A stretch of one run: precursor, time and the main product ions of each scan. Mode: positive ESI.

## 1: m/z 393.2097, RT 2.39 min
minor (0-10%): [149.024, 167.070, 180.078, 203.069, 209.079, 211.076, 211.101, 211.150, 213.103, 228.902, 263.139, 279.113, 284.154, 285.167, 345.128, 359.110, 369.212, 373.169, 374.121, 374.210, 375.200, 376.137, 388.781, 391.194, 391.250]
intermediate (10-50%): [136.079, 182.077]
dominant (50-100%): [393.206]

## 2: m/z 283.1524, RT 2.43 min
minor (0-10%): [84.087, 147.081, 153.056, 159.120, 171.144, 177.080, 181.048, 189.062, 207.104, 207.205, 213.179, 225.226, 237.153, 240.226, 241.011, 241.213, 243.227, 255.050, 259.121, 261.028, 264.251, 265.134, 265.253, 267.159, 281.130, 281.207]
intermediate (10-50%): [99.046]
dominant (50-100%): [283.149]

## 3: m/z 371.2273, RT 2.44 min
intermediate (10-50%): [86.097, 111.110, 133.116, 150.099, 159.095, 175.097, 177.086, 177.114, 222.106, 225.094, 253.161, 260.165, 274.080, 283.190, 311.074, 312.174, 312.270, 320.076, 322.189, 340.263, 353.201, 354.165, 354.216, 363.237, 369.244]
dominant (50-100%): [133.085, 369.173, 371.226]

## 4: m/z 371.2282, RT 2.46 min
minor (0-10%): [89.061, 111.072, 197.077, 283.169, 294.179, 367.895]
intermediate (10-50%): [84.084, 90.061, 132.098, 134.092, 165.022, 171.115, 177.117, 206.096, 221.140, 235.093, 236.140, 249.112, 258.131, 274.192, 302.157, 309.132, 327.204, 328.143, 331.229, 354.144]
dominant (50-100%): [133.085, 371.223]

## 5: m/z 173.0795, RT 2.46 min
minor (0-10%): [104.009, 127.072]
intermediate (10-50%): [101.057, 128.108, 154.970]
dominant (50-100%): [173.080]

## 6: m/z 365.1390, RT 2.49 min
minor (0-10%): [170.122, 176.074, 305.125]
intermediate (10-50%): [123.039, 139.055, 158.899, 202.127, 205.089, 233.157, 235.108, 251.105, 257.107, 265.127, 277.135, 306.144, 347.150, 349.157, 361.225, 363.175]
dominant (50-100%): [365.136]

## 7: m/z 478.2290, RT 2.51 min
intermediate (10-50%): [97.030, 104.041, 107.052, 115.044, 117.096, 127.042, 136.072, 145.056, 149.096, 191.105, 195.058, 209.115, 224.102, 227.107, 239.114, 259.077, 301.108, 444.199, 460.308]
dominant (50-100%): [133.050, 149.058, 150.078, 275.140, 295.101, 296.106, 459.274, 476.307, 478.223]

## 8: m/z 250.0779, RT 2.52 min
minor (0-10%): [233.194]
intermediate (10-50%): [115.957, 129.987, 161.060, 177.028, 182.108, 185.063, 191.066, 203.032, 218.069, 233.159, 235.103, 237.040, 241.068, 245.103, 250.081]
dominant (50-100%): [159.079]

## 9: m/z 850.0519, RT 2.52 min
minor (0-10%): [123.043, 175.986, 229.027, 234.974, 245.941, 297.094, 319.925, 322.184, 367.938, 385.126, 451.951, 480.011, 483.173, 523.948, 543.959, 602.299, 676.058, 677.127, 695.992, 810.001, 810.044]
intermediate (10-50%): [655.978, 675.981, 809.013, 850.047]
dominant (50-100%): [808.001]

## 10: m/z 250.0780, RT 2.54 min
intermediate (10-50%): [85.025, 88.047, 97.025, 115.038, 147.050, 155.046, 156.056, 173.081, 173.113, 176.040, 191.097, 191.144, 193.020, 201.020, 214.114, 215.120, 226.036, 231.026]
dominant (50-100%): [107.049, 108.052, 133.968, 143.009, 158.076, 173.137, 189.096, 219.015, 227.102]

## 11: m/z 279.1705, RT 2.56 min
minor (0-10%): [95.083, 231.109, 234.984]
intermediate (10-50%): [86.091, 87.100, 109.098, 166.083, 173.096, 181.044, 205.092, 220.979, 225.154, 234.145, 237.023, 245.113, 260.089, 260.155, 261.182, 277.129]
dominant (50-100%): [279.174]

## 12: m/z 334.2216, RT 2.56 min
minor (0-10%): [105.032, 136.037, 143.121, 159.078, 166.056, 177.117, 191.120, 199.134, 203.014, 205.090, 227.117, 270.106, 280.198, 290.166, 298.194, 299.147, 299.179, 309.079, 312.129, 317.989]
intermediate (10-50%): [149.059, 150.062, 216.133, 284.099]
dominant (50-100%): [215.128]

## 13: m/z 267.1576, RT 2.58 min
minor (0-10%): [109.064, 112.085, 152.066, 161.095, 161.133, 165.089, 167.043, 171.031, 171.099, 174.071, 179.014, 187.081, 190.025, 199.075, 204.076, 205.091, 213.124, 231.103, 231.165, 237.120, 265.140]
intermediate (10-50%): [250.118]
dominant (50-100%): [249.114, 267.156]

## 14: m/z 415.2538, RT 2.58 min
minor (0-10%): [86.098, 100.071, 123.041, 129.099, 142.936, 213.157, 218.052, 241.145, 265.163, 283.026, 300.739, 327.174, 371.230, 372.236, 377.159, 398.210]
intermediate (10-50%): [89.062, 133.091, 163.077, 177.111, 216.122, 221.144, 225.136, 229.122, 244.132, 327.127, 413.175]
dominant (50-100%): [415.256]

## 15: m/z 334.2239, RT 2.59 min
minor (0-10%): [105.031, 116.077, 150.060, 160.159, 170.055, 176.106, 181.055, 181.085, 217.128, 219.130, 220.964, 221.118, 225.149, 241.075, 243.163, 268.175, 274.110, 274.148, 292.145, 293.142, 299.188, 315.129, 317.179, 332.213]
intermediate (10-50%): [149.060, 216.127]
dominant (50-100%): [215.126, 334.222]

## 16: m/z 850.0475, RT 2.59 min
minor (0-10%): [85.029, 173.090, 177.063, 179.033, 234.134, 236.964, 245.940, 247.938, 250.119, 271.063, 299.932, 312.098, 347.129, 388.989, 419.981, 430.928, 431.950, 479.995, 543.984, 563.952, 575.220, 696.020]
intermediate (10-50%): [319.936, 605.223, 675.981, 809.003, 850.044]
dominant (50-100%): [807.997]

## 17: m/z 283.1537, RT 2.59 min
minor (0-10%): [154.092, 175.006, 183.139, 211.098, 222.044, 223.235, 223.969, 224.962, 225.112, 229.119, 263.132, 266.136, 266.188, 281.101]
intermediate (10-50%): [97.097, 113.101, 151.074, 153.126, 226.109, 265.145, 281.140]
dominant (50-100%): [283.151]

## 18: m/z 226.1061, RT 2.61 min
minor (0-10%): [207.208, 209.186]
intermediate (10-50%): [93.072, 99.041, 110.071, 119.084, 127.072, 135.082, 149.097, 156.085, 163.097, 170.063, 171.149, 183.096, 186.949, 207.136, 209.110, 209.157]
dominant (50-100%): [226.104]

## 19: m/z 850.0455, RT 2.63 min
minor (0-10%): [189.095, 227.926, 247.936, 249.076, 267.124, 271.924, 337.105, 337.179, 339.938, 348.978, 359.951, 404.130, 431.950, 495.119, 520.199, 543.959, 552.014, 563.966, 583.990, 605.231, 637.005, 655.982, 672.260, 787.987]
intermediate (10-50%): [675.986, 808.998, 850.049]
dominant (50-100%): [808.004]

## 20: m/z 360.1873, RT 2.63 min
intermediate (10-50%): [105.030, 112.075, 127.070, 131.120, 137.061, 153.046, 157.083, 172.114, 179.036, 185.120, 189.092, 193.088, 205.122, 217.140, 228.139, 261.190, 299.123, 305.177, 307.201, 313.142, 315.217, 320.086, 327.120, 357.728, 358.120]
dominant (50-100%): [163.078, 201.121, 229.120]

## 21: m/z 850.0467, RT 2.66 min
minor (0-10%): [165.027, 173.003, 197.993, 210.928, 246.923, 247.927, 249.112, 250.911, 253.062, 297.929, 299.919, 307.990, 319.941, 371.141, 395.148, 401.090, 413.189, 563.963, 563.987, 578.148, 593.166, 655.978, 695.990, 809.012]
intermediate (10-50%): [543.978, 605.219, 676.004]
dominant (50-100%): [808.003]

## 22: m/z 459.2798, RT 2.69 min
minor (0-10%): [89.059, 101.063, 131.073, 134.085, 151.036, 167.074, 176.095, 178.098, 209.081, 222.134, 231.132, 233.104, 242.038, 244.158, 263.153, 265.164, 277.121, 283.172, 302.193, 341.072, 353.220, 371.226, 415.275]
intermediate (10-50%): [133.085, 177.111, 221.138, 309.190]
dominant (50-100%): [459.275]

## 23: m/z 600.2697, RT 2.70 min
minor (0-10%): [160.085, 219.103, 251.123, 252.124, 268.128, 499.196]
intermediate (10-50%): [250.117, 267.122]
dominant (50-100%): [249.112]

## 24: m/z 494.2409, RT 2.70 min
intermediate (10-50%): [177.057, 205.121, 217.037, 230.102, 247.030, 253.128, 255.108, 280.179, 315.138, 315.175, 317.145, 329.177, 421.161, 474.263, 478.291, 479.248]
dominant (50-100%): [151.042, 167.077, 180.091, 249.121, 251.110, 259.116, 277.125, 295.127, 297.152, 313.149, 337.096, 494.248]

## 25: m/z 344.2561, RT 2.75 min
minor (0-10%): [171.076, 181.101, 182.050, 328.227]
intermediate (10-50%): [87.103, 121.064, 125.094, 139.045, 143.110, 155.071, 163.075, 176.070, 182.067, 183.060, 185.162, 199.067, 199.180, 211.076, 212.079, 219.109, 225.093, 229.161, 232.172, 249.106, 256.063, 273.096, 325.089]
dominant (50-100%): [181.049]

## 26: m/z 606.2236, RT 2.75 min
intermediate (10-50%): [166.055, 169.029, 179.086, 181.124, 193.069, 201.026, 205.083, 233.083, 267.159, 293.143, 309.168, 318.177, 335.145, 344.205, 365.137, 367.176, 383.192, 393.183, 431.179, 431.194, 444.176, 446.189, 469.184, 488.200, 499.147]
dominant (50-100%): [251.088, 445.185, 606.230]

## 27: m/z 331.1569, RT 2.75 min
minor (0-10%): [163.076, 178.102, 207.100, 251.100, 254.090, 267.099, 281.082, 295.162, 295.196, 297.174, 312.090, 314.204, 315.126]
intermediate (10-50%): [105.033, 135.067, 181.051, 181.087, 193.119, 207.140, 263.226, 277.110, 277.151, 298.136, 315.160, 329.185]
dominant (50-100%): [149.060]

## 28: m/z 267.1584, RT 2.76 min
minor (0-10%): [95.086, 127.075, 135.117, 137.019, 144.055, 161.063, 167.144, 171.046, 181.121, 183.058, 184.077, 188.082, 189.057, 189.082, 218.088, 222.148, 223.197, 231.098, 237.104, 249.153, 251.122, 251.161, 265.129]
intermediate (10-50%): [187.072, 203.071, 250.112]
dominant (50-100%): [249.111, 267.157]

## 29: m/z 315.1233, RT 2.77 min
minor (0-10%): [105.038, 192.101, 194.077, 206.066, 225.085, 241.086, 254.134, 296.147, 313.092]
intermediate (10-50%): [81.071, 95.084, 120.082, 121.091, 185.096, 196.926, 202.126, 205.091, 215.076, 249.111, 257.251, 261.214, 267.153, 272.063, 279.065, 279.125, 280.153, 295.136]
dominant (50-100%): [149.059]

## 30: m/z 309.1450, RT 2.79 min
minor (0-10%): [99.083, 139.057, 141.093, 162.135, 169.073, 177.090, 179.067, 181.054, 183.153, 190.037, 191.073, 225.098, 240.060, 249.116, 268.156, 292.210, 307.121]
intermediate (10-50%): [181.121, 208.119, 249.148, 263.152, 264.165, 291.143, 291.191, 292.135, 293.164, 307.153]
dominant (50-100%): [309.147]

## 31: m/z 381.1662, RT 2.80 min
minor (0-10%): [121.034, 167.055, 173.068, 216.145, 229.049, 230.071, 233.118, 234.122, 248.140, 268.142, 277.103, 294.156, 301.115, 311.183, 313.202, 317.126, 319.172, 337.200, 338.134, 345.070, 364.157]
intermediate (10-50%): [118.080, 181.064, 304.142, 345.147, 363.152, 364.314]
dominant (50-100%): [381.166]

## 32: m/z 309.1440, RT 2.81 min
minor (0-10%): [117.090, 119.089, 130.053, 139.055, 161.056, 185.148, 209.112, 215.108, 236.071, 240.096, 251.128, 253.045, 254.161, 265.244, 269.126, 272.215, 275.108, 275.138, 287.044, 289.134, 291.132, 291.196, 292.219, 307.126]
intermediate (10-50%): [97.032, 223.079, 307.157]
dominant (50-100%): [309.143]

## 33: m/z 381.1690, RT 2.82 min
minor (0-10%): [116.069, 161.006, 166.088, 167.071, 190.126, 213.067, 244.142, 257.031, 265.111, 267.146, 275.100, 291.170, 322.159, 323.159, 326.211, 365.195, 379.144]
intermediate (10-50%): [181.049, 211.089, 215.139, 219.024, 236.122, 249.115, 319.159, 345.145, 363.155, 364.158]
dominant (50-100%): [381.166]

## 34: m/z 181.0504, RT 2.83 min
minor (0-10%): [153.047, 156.114, 159.962]
dominant (50-100%): [181.048]

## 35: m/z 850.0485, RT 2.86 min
minor (0-10%): [173.993, 181.050, 225.095, 227.919, 257.945, 292.925, 295.163, 297.239, 326.165, 359.019, 359.958, 365.255, 367.210, 392.108, 444.184, 450.962, 482.007, 563.969, 655.987, 847.323]
intermediate (10-50%): [175.990, 297.931, 299.934, 523.947, 675.978, 809.022, 850.042]
dominant (50-100%): [807.998]

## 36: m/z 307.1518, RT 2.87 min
minor (0-10%): [91.052, 135.121, 137.088, 139.049, 149.086, 181.051, 190.158, 221.154, 236.040, 237.023, 265.139, 270.111, 271.009, 278.112, 283.167, 291.154, 303.187, 305.167]
intermediate (10-50%): [202.115, 285.168]
dominant (50-100%): [307.150]

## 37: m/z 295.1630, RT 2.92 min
minor (0-10%): [121.102, 139.054, 139.109, 165.161, 166.071, 177.072, 183.080, 189.091, 197.057, 211.072, 231.120, 238.097, 263.059, 279.168, 293.138]
intermediate (10-50%): [89.064, 111.043, 123.080, 232.079, 233.121, 235.079, 237.089, 243.046, 251.106, 253.089, 258.191, 261.126]
dominant (50-100%): [295.159]

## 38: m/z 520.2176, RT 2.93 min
intermediate (10-50%): [181.046, 207.068, 213.128, 214.094, 219.097, 227.123, 247.134, 248.137, 259.114, 264.079, 267.016, 267.158, 275.132, 276.127, 281.137, 294.145, 295.151, 303.088, 304.081, 316.175, 354.173, 446.203, 447.199, 465.120, 486.109, 517.224]
dominant (50-100%): [293.141, 445.184]

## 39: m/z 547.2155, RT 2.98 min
minor (0-10%): [147.114, 208.109, 213.075, 217.075, 246.088, 277.115, 287.137, 293.131, 303.088, 305.147, 316.159, 323.121, 351.071, 370.184, 396.163, 445.188, 501.341, 527.261, 545.204]
intermediate (10-50%): [116.070, 176.099, 177.115, 267.162, 279.129, 281.058, 319.122, 411.234]
dominant (50-100%): [547.222]

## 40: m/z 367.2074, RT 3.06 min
minor (0-10%): [116.069, 231.123, 235.002, 293.124, 299.141, 305.135, 309.160, 323.086, 330.151, 337.188, 345.201, 349.289, 351.212]
intermediate (10-50%): [135.079, 177.105, 198.151, 204.074, 205.124, 212.111, 236.140, 239.141, 254.006, 257.150, 316.213, 326.008, 365.143, 365.203]
dominant (50-100%): [367.204]

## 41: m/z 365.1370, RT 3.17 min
intermediate (10-50%): [107.083, 155.108, 167.072, 184.103, 192.076, 232.999, 233.077, 249.108, 251.125, 260.192, 289.229, 291.086, 291.194, 295.875, 303.164, 309.172, 319.113, 343.075]
dominant (50-100%): [147.086, 163.078, 193.036, 209.046, 243.144, 303.032, 303.126, 327.239, 363.136, 363.182]

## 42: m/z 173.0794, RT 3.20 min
minor (0-10%): [110.556]
intermediate (10-50%): [155.109]
dominant (50-100%): [173.080]

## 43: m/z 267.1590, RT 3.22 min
minor (0-10%): [105.034, 112.973, 183.136, 187.081, 189.126, 202.120, 206.115, 209.111, 209.166, 237.006, 249.121, 250.148]
intermediate (10-50%): [167.105, 227.199, 249.153, 250.117, 251.122]
dominant (50-100%): [267.157]

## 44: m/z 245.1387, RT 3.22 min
intermediate (10-50%): [136.100, 155.113, 184.136, 185.123, 211.094]
dominant (50-100%): [174.088, 181.120, 227.133]

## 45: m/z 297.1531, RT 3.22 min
minor (0-10%): [220.086]
intermediate (10-50%): [109.098, 153.071, 166.049, 184.021, 191.106, 195.100, 205.120, 219.077, 223.069, 225.090, 226.104, 233.136, 238.097, 239.237, 249.082, 251.104, 253.137, 262.128, 277.214, 280.199, 295.169]
dominant (50-100%): [125.099, 211.078, 237.098, 257.247, 261.128, 279.134]

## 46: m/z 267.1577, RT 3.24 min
minor (0-10%): [121.022, 202.876]
intermediate (10-50%): [163.144, 179.071, 222.111, 226.116, 265.143]
dominant (50-100%): [267.157]

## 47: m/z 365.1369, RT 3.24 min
minor (0-10%): [163.079, 247.132, 259.139]
intermediate (10-50%): [101.059, 123.045, 131.069, 143.069, 149.054, 161.100, 171.081, 173.151, 221.152, 227.127, 235.046, 248.134, 248.168, 251.193, 264.080, 267.052, 295.137, 310.199, 313.099, 327.225, 345.150, 346.147, 349.202, 363.174]
dominant (50-100%): [365.137]

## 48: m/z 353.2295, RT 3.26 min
minor (0-10%): [93.068, 156.133, 183.043, 184.075, 204.106, 209.120, 225.144, 230.137, 231.142, 237.096, 243.096, 249.107, 251.074, 254.140, 273.187, 283.150, 293.170, 294.184, 299.204, 319.145, 326.238, 333.207, 336.214, 337.127, 351.207]
dominant (50-100%): [353.229]

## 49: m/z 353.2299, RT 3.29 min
minor (0-10%): [99.979, 153.069, 177.129, 184.071, 199.185, 223.101, 234.153, 304.107, 337.203]
intermediate (10-50%): [86.097, 107.085, 121.040, 139.076, 164.079, 220.091, 222.009, 248.964, 273.150, 278.147, 283.025, 317.223, 334.199, 335.229, 337.229, 351.187, 351.215]
dominant (50-100%): [353.231]

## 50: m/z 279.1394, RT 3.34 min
minor (0-10%): [233.127, 238.084]
intermediate (10-50%): [79.902, 127.096, 131.049, 136.075, 143.089, 159.119, 179.087, 182.007, 193.119, 211.076, 215.138, 216.094, 222.114, 225.094, 233.093, 260.121, 261.143, 263.127]
dominant (50-100%): [121.104, 279.143]

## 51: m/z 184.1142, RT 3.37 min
intermediate (10-50%): [79.020, 105.034, 156.128, 162.006, 162.104, 167.109, 170.050, 179.115, 180.112]
dominant (50-100%): [95.086, 107.052, 137.096, 139.072, 159.968, 161.100, 165.091, 167.145, 184.115]

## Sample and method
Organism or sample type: Homo sapiens
Instrument: maXis
Preparation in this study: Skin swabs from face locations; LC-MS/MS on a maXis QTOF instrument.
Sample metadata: treatment: Colgate facial cleanser; material: facial skin swab; time: day 1, 8 hours after first use
Study: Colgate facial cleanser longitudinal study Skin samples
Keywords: Facial cleanser, skin, temporal
